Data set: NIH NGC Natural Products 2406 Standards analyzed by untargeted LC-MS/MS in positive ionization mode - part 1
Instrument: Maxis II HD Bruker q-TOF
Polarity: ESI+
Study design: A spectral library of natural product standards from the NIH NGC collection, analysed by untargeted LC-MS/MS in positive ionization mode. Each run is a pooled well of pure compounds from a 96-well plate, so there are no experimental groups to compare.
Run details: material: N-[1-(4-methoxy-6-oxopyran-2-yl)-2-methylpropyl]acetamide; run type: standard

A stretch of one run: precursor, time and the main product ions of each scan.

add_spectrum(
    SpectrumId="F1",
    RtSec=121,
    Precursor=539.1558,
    mz_values=[79.022, 81.024, 85.029, 107.047, 119.046, 121.028, 122.031, 127.040, 135.043, 145.049, 147.044, 187.039, 187.141, 202.071, 205.046, 209.098, 217.066, 218.071, 219.075, 235.077, 237.087, 238.006, 239.013, 253.081, 255.076, 257.080, 263.071, 264.068, 281.077, 282.081, 291.098, 360.124, 363.076, 401.133, 453.122, 507.094],
    intensity_values=[17, 2, 3, 39, 7, 35, 4, 4, 3, 3, 19, 5, 3, 3, 4, 5, 3, 3, 6, 3, 14, 4, 3, 13, 4, 2, 13, 6, 100, 16, 3, 2, 6, 2, 2, 2]
)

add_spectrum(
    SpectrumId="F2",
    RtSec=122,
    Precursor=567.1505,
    mz_values=[79.021, 107.047, 115.051, 121.026, 143.046, 144.056, 145.065, 155.057, 159.042, 181.101, 191.083, 192.087, 194.074, 195.078, 209.095, 215.033, 219.079, 220.081, 225.087, 229.073, 235.075, 236.076, 237.090, 238.093, 247.079, 253.085, 263.068, 264.072, 265.086, 281.080, 282.083, 283.093, 291.065, 292.069, 309.074, 310.079],
    intensity_values=[29, 5, 4, 10, 4, 12, 12, 3, 5, 4, 11, 4, 3, 3, 10, 15, 45, 5, 5, 11, 23, 5, 100, 11, 7, 11, 31, 7, 8, 82, 10, 3, 25, 3, 71, 12]
)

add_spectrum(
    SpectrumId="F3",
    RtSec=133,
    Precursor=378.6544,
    mz_values=[123.009, 125.023, 145.033, 154.045, 164.078, 177.026, 181.080, 195.142, 206.072, 209.051, 216.063, 219.013, 225.030, 225.065, 234.071, 237.832, 238.076, 250.085, 259.011, 259.096, 268.100, 289.040, 297.087, 314.092],
    intensity_values=[2, 12, 3, 2, 2, 3, 4, 2, 4, 3, 4, 3, 2, 23, 3, 2, 5, 3, 2, 100, 4, 2, 3, 10]
)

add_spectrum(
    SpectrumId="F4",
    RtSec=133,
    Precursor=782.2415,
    mz_values=[107.050, 125.023, 127.036, 137.096, 149.058, 153.017, 154.024, 156.064, 181.085, 198.077, 198.111, 199.113, 225.059, 240.123, 241.122, 255.066, 281.044, 299.053, 300.057, 311.054, 312.059, 365.067, 391.120, 407.076, 408.079, 409.082, 417.099, 418.098, 543.129, 544.128],
    intensity_values=[3, 11, 4, 6, 3, 100, 20, 5, 9, 4, 54, 5, 2, 20, 2, 7, 16, 36, 5, 4, 2, 3, 2, 48, 15, 3, 12, 2, 16, 5]
)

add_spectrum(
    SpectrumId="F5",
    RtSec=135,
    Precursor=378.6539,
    mz_values=[72.076, 85.946, 96.084, 97.065, 116.002, 124.993, 125.021, 138.051, 139.080, 145.075, 152.020, 166.060, 188.058, 191.039, 192.049, 211.065, 216.061, 217.067, 218.031, 225.066, 225.254, 234.072, 254.035, 255.049, 259.096, 260.100, 271.031, 272.046, 272.085, 282.077, 285.023, 292.055, 296.078, 297.064, 314.037, 314.089],
    intensity_values=[2, 4, 3, 2, 3, 2, 4, 3, 3, 3, 3, 3, 4, 5, 3, 9, 7, 3, 2, 8, 4, 3, 4, 2, 100, 7, 2, 6, 3, 3, 2, 2, 5, 2, 3, 5]
)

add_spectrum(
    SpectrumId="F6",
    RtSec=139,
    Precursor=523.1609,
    mz_values=[79.021, 107.049, 108.053, 117.069, 144.057, 145.064, 146.067, 149.059, 155.059, 159.045, 161.064, 171.043, 177.055, 189.055, 191.084, 195.079, 209.096, 219.079, 220.087, 229.073, 237.091, 238.095, 247.074, 248.087, 265.085, 266.088, 283.096, 284.106, 307.096, 427.141],
    intensity_values=[6, 35, 4, 18, 4, 79, 7, 5, 22, 11, 2, 7, 3, 48, 3, 3, 3, 12, 3, 6, 36, 9, 12, 3, 100, 14, 45, 4, 8, 5]
)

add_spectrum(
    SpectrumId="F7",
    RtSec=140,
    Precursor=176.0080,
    mz_values=[76.998, 77.086, 77.986, 79.020, 86.003, 86.978, 86.993, 88.003, 88.963, 95.009, 95.999, 97.004, 102.951, 104.014, 107.004, 108.015, 110.969, 116.005, 117.004, 120.964, 125.012, 137.000, 146.004],
    intensity_values=[25, 4, 5, 3, 53, 6, 25, 8, 6, 81, 32, 4, 3, 100, 13, 7, 6, 32, 6, 3, 25, 6, 8]
)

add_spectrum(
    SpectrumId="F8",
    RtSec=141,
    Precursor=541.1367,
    mz_values=[79.022, 83.048, 99.044, 107.049, 111.043, 113.006, 121.027, 127.037, 153.018, 157.032, 159.012, 185.025, 203.037, 225.052, 231.032, 232.033, 249.042, 281.043, 283.057, 295.060, 299.055, 307.055, 313.075, 317.070, 335.054, 335.082, 349.034, 359.077, 363.048, 405.060, 406.060, 407.080, 435.072, 445.114, 513.116, 523.097],
    intensity_values=[23, 7, 12, 6, 41, 10, 22, 7, 24, 13, 10, 19, 52, 6, 100, 7, 27, 19, 10, 13, 13, 7, 12, 9, 6, 6, 6, 14, 11, 43, 12, 9, 9, 28, 6, 6]
)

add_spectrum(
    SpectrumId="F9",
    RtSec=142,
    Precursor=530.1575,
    mz_values=[83.011, 154.026, 171.024, 214.055, 218.090, 227.037, 230.040, 231.067, 232.070, 241.188, 244.016, 256.073, 258.053, 259.055, 271.060, 273.079, 274.088, 287.052, 290.023, 291.023, 299.086, 301.064, 302.072, 302.105, 303.090, 330.024, 334.053, 340.132, 413.086, 427.093, 444.084, 457.211, 465.080, 486.170, 487.182, 513.328],
    intensity_values=[4, 6, 5, 5, 8, 6, 5, 12, 4, 5, 6, 6, 8, 4, 7, 20, 11, 5, 7, 5, 7, 17, 23, 4, 24, 4, 10, 5, 4, 34, 4, 6, 5, 100, 13, 7]
)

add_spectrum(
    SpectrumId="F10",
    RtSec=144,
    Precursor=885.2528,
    mz_values=[107.048, 153.017, 154.022, 255.065, 281.041, 282.045, 283.059, 299.053, 300.058, 311.053, 312.057, 365.070, 407.077, 408.081, 409.090, 417.099, 419.071, 543.129, 544.129],
    intensity_values=[3, 43, 7, 7, 11, 4, 3, 43, 6, 10, 3, 4, 100, 25, 4, 12, 3, 14, 5]
)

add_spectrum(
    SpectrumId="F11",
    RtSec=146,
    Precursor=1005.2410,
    mz_values=[121.029, 133.060, 153.017, 154.021, 155.030, 255.064, 281.042, 283.054, 299.014, 299.054, 300.057, 307.065, 311.053, 331.061, 336.059, 363.060, 364.049, 366.062, 389.078, 399.088, 405.059, 406.070, 407.075, 408.033, 408.079, 409.082, 417.098, 419.067, 435.063, 435.104, 541.115, 542.113, 543.125, 544.081, 544.129, 545.142],
    intensity_values=[4, 3, 55, 9, 3, 12, 17, 2, 4, 65, 7, 3, 9, 4, 3, 3, 4, 3, 3, 2, 10, 8, 100, 2, 35, 6, 13, 3, 2, 3, 3, 9, 23, 3, 5, 3]
)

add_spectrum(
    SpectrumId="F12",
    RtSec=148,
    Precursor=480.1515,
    mz_values=[71.047, 83.048, 84.052, 85.012, 87.025, 95.044, 99.043, 109.025, 111.044, 112.048, 113.004, 127.036, 131.014, 139.026, 141.000, 157.029, 159.019, 177.020, 185.025, 186.037, 197.082, 203.037, 204.040, 213.020, 231.031, 232.035, 249.042, 260.116, 267.960, 268.057, 269.053, 313.066, 317.068, 359.070, 445.117, 463.142],
    intensity_values=[20, 9, 7, 9, 8, 7, 10, 5, 77, 6, 13, 12, 10, 11, 7, 17, 6, 10, 21, 11, 15, 100, 8, 21, 62, 10, 26, 6, 6, 6, 6, 16, 24, 9, 37, 8]
)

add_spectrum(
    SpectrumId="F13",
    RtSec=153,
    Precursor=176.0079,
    mz_values=[76.995, 77.987, 85.936, 85.952, 85.969, 86.003, 86.108, 86.995, 88.969, 95.008, 95.998, 97.996, 104.014, 105.019, 107.003, 107.991, 108.009, 116.005, 125.011, 137.145, 146.005],
    intensity_values=[3, 4, 2, 2, 2, 30, 3, 13, 2, 100, 10, 6, 46, 2, 5, 2, 2, 14, 10, 2, 5]
)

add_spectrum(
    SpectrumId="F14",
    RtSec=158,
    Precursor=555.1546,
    mz_values=[79.022, 83.048, 85.028, 86.988, 99.044, 111.044, 112.047, 113.006, 119.016, 127.038, 129.056, 131.017, 139.020, 141.000, 147.010, 157.028, 159.010, 185.027, 195.013, 197.079, 203.038, 204.044, 213.021, 217.053, 227.039, 245.049, 246.051, 255.085, 263.058, 264.066, 313.077, 331.089, 341.127, 373.099, 459.133, 460.143],
    intensity_values=[16, 5, 4, 4, 15, 67, 3, 10, 17, 9, 6, 4, 4, 4, 5, 6, 18, 25, 4, 9, 28, 5, 8, 13, 10, 100, 10, 5, 32, 3, 6, 13, 4, 9, 20, 6]
)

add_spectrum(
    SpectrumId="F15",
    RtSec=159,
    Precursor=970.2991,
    mz_values=[99.044, 111.044, 112.047, 113.005, 119.016, 127.040, 129.055, 147.011, 157.031, 159.011, 185.027, 186.032, 197.082, 203.038, 204.044, 213.021, 215.093, 217.052, 227.038, 245.048, 246.051, 248.068, 255.087, 263.060, 313.073, 331.085, 341.126, 373.095, 374.101, 391.109, 459.132, 460.137, 477.143, 478.148, 494.171, 495.175],
    intensity_values=[13, 59, 5, 5, 15, 10, 5, 4, 5, 14, 30, 4, 19, 33, 5, 4, 6, 7, 11, 100, 14, 4, 5, 25, 4, 15, 8, 25, 6, 6, 87, 19, 37, 7, 70, 12]
)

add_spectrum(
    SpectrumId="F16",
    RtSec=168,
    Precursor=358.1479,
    mz_values=[83.049, 87.039, 93.034, 111.043, 127.039, 128.044, 137.061, 141.069, 147.031, 169.057, 195.058, 257.103, 271.036, 283.054, 323.978, 324.118, 342.090],
    intensity_values=[14, 3, 31, 100, 36, 7, 5, 4, 4, 3, 4, 4, 4, 8, 4, 4, 6]
)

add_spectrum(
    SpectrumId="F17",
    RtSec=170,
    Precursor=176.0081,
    mz_values=[74.979, 76.995, 86.003, 86.994, 92.983, 95.009, 96.000, 104.013, 105.013, 107.005, 116.006, 125.010, 134.913, 137.175, 146.008],
    intensity_values=[4, 2, 38, 12, 2, 100, 12, 58, 2, 2, 31, 12, 2, 3, 5]
)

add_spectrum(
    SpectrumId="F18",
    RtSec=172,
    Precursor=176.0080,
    mz_values=[72.991, 74.016, 76.999, 77.989, 86.003, 86.979, 86.995, 94.981, 95.009, 95.964, 95.999, 104.013, 105.016, 106.984, 107.097, 107.990, 109.988, 114.017, 116.004, 116.999, 118.998, 125.011, 138.971, 146.007],
    intensity_values=[2, 3, 5, 9, 31, 4, 6, 2, 100, 3, 8, 50, 3, 3, 2, 2, 3, 3, 29, 3, 3, 9, 2, 7]
)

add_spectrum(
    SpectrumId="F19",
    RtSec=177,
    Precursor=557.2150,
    mz_values=[79.021, 86.097, 119.088, 123.015, 131.089, 133.064, 134.979, 145.100, 147.077, 149.066, 159.115, 161.059, 162.060, 163.071, 166.998, 167.035, 170.104, 173.135, 175.073, 179.067, 187.149, 193.018, 201.042, 203.019, 229.039, 231.137, 232.144, 247.046, 265.057, 271.028, 307.049, 308.064, 309.055, 325.063, 367.056, 383.120],
    intensity_values=[10, 5, 6, 6, 9, 17, 9, 20, 5, 11, 9, 20, 8, 12, 6, 7, 8, 7, 22, 21, 16, 11, 5, 7, 8, 24, 11, 17, 27, 7, 40, 7, 7, 100, 63, 8]
)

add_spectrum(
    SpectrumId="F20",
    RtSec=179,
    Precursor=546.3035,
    mz_values=[87.042, 98.060, 105.069, 109.064, 111.044, 116.070, 145.101, 173.092, 185.130, 201.164, 203.140, 243.173, 261.183, 288.198, 316.188, 356.225, 374.231, 375.237, 546.306],
    intensity_values=[4, 4, 2, 2, 2, 3, 3, 3, 6, 2, 2, 12, 3, 4, 5, 6, 100, 20, 29]
)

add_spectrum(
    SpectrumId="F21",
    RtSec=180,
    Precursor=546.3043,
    mz_values=[79.053, 81.070, 83.049, 98.059, 109.063, 112.076, 116.070, 121.068, 131.085, 143.080, 145.103, 147.115, 155.083, 157.101, 174.102, 183.111, 185.130, 187.148, 192.102, 201.165, 203.145, 213.122, 231.138, 243.174, 244.179, 288.196, 314.212, 315.221, 316.190, 317.195, 332.222, 356.213, 374.231, 375.235, 470.253, 546.307],
    intensity_values=[2, 3, 5, 6, 2, 3, 5, 2, 3, 2, 4, 2, 3, 4, 3, 3, 6, 6, 2, 3, 6, 2, 3, 18, 3, 5, 4, 2, 12, 3, 3, 5, 100, 23, 2, 35]
)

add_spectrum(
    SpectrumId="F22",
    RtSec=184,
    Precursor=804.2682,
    mz_values=[83.047, 85.008, 106.050, 111.044, 112.046, 129.053, 141.003, 185.020, 197.080, 203.037, 215.036, 215.082, 325.127, 326.127, 327.142, 333.089, 382.126, 445.129, 483.161, 509.214, 556.149, 641.184, 769.237, 770.211, 804.265],
    intensity_values=[4, 3, 2, 100, 3, 5, 2, 3, 11, 5, 2, 3, 84, 5, 5, 2, 3, 2, 2, 2, 3, 3, 5, 3, 6]
)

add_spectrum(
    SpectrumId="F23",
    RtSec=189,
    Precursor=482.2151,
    mz_values=[136.040, 141.071, 149.059, 152.063, 153.069, 169.062, 192.029, 193.034, 197.061, 213.056, 217.014, 223.039, 225.056, 226.058, 229.051, 235.021, 236.056, 237.060, 241.050, 242.050, 269.045, 270.049, 297.040, 298.044, 340.084, 358.093, 359.098, 414.159, 464.205, 482.219],
    intensity_values=[3, 2, 3, 2, 4, 3, 29, 3, 7, 2, 4, 2, 2, 2, 4, 8, 100, 10, 23, 2, 37, 10, 49, 7, 11, 57, 8, 3, 3, 34]
)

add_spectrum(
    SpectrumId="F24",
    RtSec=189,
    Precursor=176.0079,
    mz_values=[71.011, 76.999, 86.003, 86.990, 95.009, 95.063, 95.999, 97.994, 104.014, 106.999, 108.995, 109.991, 115.957, 116.005, 118.000, 120.082, 125.012, 146.006, 156.977],
    intensity_values=[4, 7, 16, 3, 100, 2, 13, 2, 45, 3, 7, 3, 5, 47, 5, 3, 7, 5, 3]
)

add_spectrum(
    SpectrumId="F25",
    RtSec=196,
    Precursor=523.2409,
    mz_values=[294.039, 295.040, 296.037, 338.067, 339.068, 394.125, 462.115, 462.192, 463.193, 523.246],
    intensity_values=[100, 15, 4, 76, 13, 5, 3, 86, 16, 55]
)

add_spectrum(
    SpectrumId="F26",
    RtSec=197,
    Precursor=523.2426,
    mz_values=[294.039, 295.042, 338.065, 339.065, 394.129, 462.192, 463.194, 523.244],
    intensity_values=[100, 15, 71, 8, 4, 60, 13, 35]
)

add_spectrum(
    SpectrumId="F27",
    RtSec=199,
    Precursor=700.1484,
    mz_values=[121.100, 140.080, 147.117, 180.064, 193.122, 197.105, 206.122, 215.067, 217.004, 223.147, 231.065, 234.042, 235.198, 236.041, 237.096, 258.047, 272.079, 273.073, 274.085, 275.081, 333.389, 347.039, 348.049, 365.053, 366.057, 381.033, 385.191, 398.131, 415.046, 427.109, 431.214, 455.052, 557.815, 601.108, 601.140, 602.123],
    intensity_values=[5, 5, 7, 9, 6, 5, 12, 8, 8, 6, 9, 11, 9, 9, 6, 7, 6, 100, 20, 7, 6, 5, 13, 61, 7, 5, 9, 11, 17, 5, 6, 7, 8, 12, 15, 17]
)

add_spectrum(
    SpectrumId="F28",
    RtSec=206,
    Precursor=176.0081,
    mz_values=[76.998, 77.033, 86.003, 86.068, 86.107, 86.995, 89.987, 95.009, 96.001, 97.003, 104.014, 108.011, 116.007, 117.010, 117.890, 117.993, 118.051, 125.008, 137.003, 146.007],
    intensity_values=[11, 3, 48, 3, 4, 12, 3, 100, 15, 3, 64, 7, 40, 3, 2, 2, 2, 14, 5, 5]
)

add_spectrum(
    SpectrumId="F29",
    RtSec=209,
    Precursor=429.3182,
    mz_values=[79.053, 80.060, 81.068, 91.053, 92.053, 93.069, 95.084, 97.061, 99.045, 107.047, 107.085, 109.104, 119.057, 119.085, 121.085, 121.106, 123.113, 131.087, 133.099, 135.116, 136.084, 143.083, 145.101, 146.997, 161.102, 181.103, 235.199, 259.204, 259.241, 277.256, 315.236, 331.256, 347.295, 349.278, 375.290, 394.320],
    intensity_values=[25, 13, 57, 38, 13, 38, 100, 13, 25, 19, 14, 43, 15, 27, 13, 14, 18, 14, 22, 32, 17, 12, 22, 16, 15, 12, 17, 12, 15, 21, 17, 18, 18, 13, 24, 13]
)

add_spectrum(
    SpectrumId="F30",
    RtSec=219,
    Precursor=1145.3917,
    mz_values=[227.068, 228.071, 249.050, 250.055, 267.061, 309.075, 397.124, 398.127],
    intensity_values=[100, 14, 24, 2, 6, 5, 25, 5]
)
